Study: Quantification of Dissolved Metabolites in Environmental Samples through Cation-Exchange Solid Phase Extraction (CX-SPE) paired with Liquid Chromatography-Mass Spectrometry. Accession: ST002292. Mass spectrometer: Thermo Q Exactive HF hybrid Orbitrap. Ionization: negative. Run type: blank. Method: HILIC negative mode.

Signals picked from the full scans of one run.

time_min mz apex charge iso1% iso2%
9.40 169.052 1.3e5 - - -
9.40 199.062 1.3e5 - - -
9.40 266.116 1.3e5 - - -
9.40 242.105 1.3e5 - - -
9.40 127.050 1.2e5 - - -
9.40 143.034 1.2e5 - - -
9.40 150.030 1.2e5 - - -
9.40 176.057 1.2e5 - - -
9.40 192.089 1.2e5 - - -
9.40 251.105 1.2e5 - - -
9.40 117.019 1.2e5 - - -
9.40 252.100 1.2e5 - - -
9.40 348.870 1.2e5 - - -
9.40 138.030 1.1e5 - - -
9.40 182.047 1.1e5 - - -
9.40 123.019 1.1e5 - - -
9.40 94.004 1.1e5 - - -
9.40 158.035 1.1e5 - - -
9.40 98.035 1.0e5 - - -
9.40 112.039 1.0e5 - - -
9.40 203.057 1.0e5 - - -
9.40 139.050 1.0e5 - - -
9.40 110.071 9.9e4 - - -
9.40 151.051 9.5e4 - - -
9.40 154.061 9.5e4 - - -
9.40 185.046 9.0e4 - - -
9.40 218.105 8.9e4 - - -
9.40 117.045 8.7e4 - - -
9.40 135.030 8.6e4 - - -
9.40 99.055 8.5e4 - - -
9.40 215.068 8.4e4 - - -
9.40 180.077 8.3e4 - - -
9.40 125.899 8.1e4 - - -
9.40 153.030 8.1e4 - - -
9.40 181.051 8.0e4 - - -
9.40 207.088 7.9e4 - - -
9.40 119.035 7.4e4 - - -
9.40 190.062 7.3e4 - - -
9.40 199.098 7.3e4 - - -
9.40 231.088 7.3e4 - - -
9.40 172.051 7.2e4 - - -
9.40 149.035 6.6e4 - - -
9.40 244.120 6.3e4 - - -
9.40 155.045 5.7e4 - - -
9.40 168.077 5.3e4 - - -
9.40 184.109 4.2e4 - - -
9.40 125.071 4.1e4 - - -
9.41 381.204 4.9e4 - - -
9.41 112.003 3.9e4 - - -
9.43 61.001 2.7e5 - - -
9.43 78.966 2.4e5 - - -
9.43 78.973 6.1e4 - - -
9.46 138.066 2.7e5 - - -
9.46 76.003 6.1e4 - - -
9.46 117.020 5.6e4 - - -
9.46 135.030 5.6e4 - - -
9.46 76.987 5.3e4 - - -
9.46 116.034 5.3e4 - - -
9.46 177.041 5.1e4 - - -
9.46 84.044 5.1e4 - - -
9.46 93.045 4.8e4 - - -
9.46 96.044 4.2e4 - - -
9.49 122.035 1.9e5 - - -
9.49 189.041 3.4e4 - - -
9.51 242.930 7.8e4 - - -
9.51 244.928 7.6e4 - - -
9.51 377.984 3.6e4 - - -
9.52 61.998 7.2e4 - - -
9.52 99.044 3.7e4 - - -
9.54 366.036 3.9e4 - - -
9.55 61.036 7.5e4 - - -
9.55 118.050 3.7e4 - - -
9.57 167.053 1.1e5 - - -
9.59 212.019 5.7e4 - - -
9.59 473.283 4.4e4 - - -
9.62 122.035 1.8e5 - - -
9.63 61.017 2.6e5 - - -
9.63 61.018 1.8e5 - - -
9.63 211.912 6.9e4 - - -
9.63 94.931 5.8e4 - - -
9.63 212.235 3.8e4 - - -
9.63 95.028 3.5e4 - - -
9.65 164.035 4.8e4 - - -
9.66 272.019 1.4e5 - - -
9.66 95.984 4.8e4 - - -
9.70 232.937 4.3e4 - - -
9.71 114.935 1.8e5 - - -
9.71 230.105 4.9e4 - - -
9.73 198.954 4.2e4 - - -
9.73 215.068 3.7e4 - - -
9.73 93.017 3.5e4 - - -
9.74 94.997 5.4e4 - - -
9.74 94.004 3.6e4 - - -
9.76 138.066 1.5e5 - - -
9.76 258.922 4.0e4 - - -
9.78 167.053 1.1e5 - - -
9.78 127.025 6.0e4 - - -
9.78 153.030 4.0e4 - - -
9.78 199.062 3.5e4 - - -
9.79 128.034 6.8e4 - - -
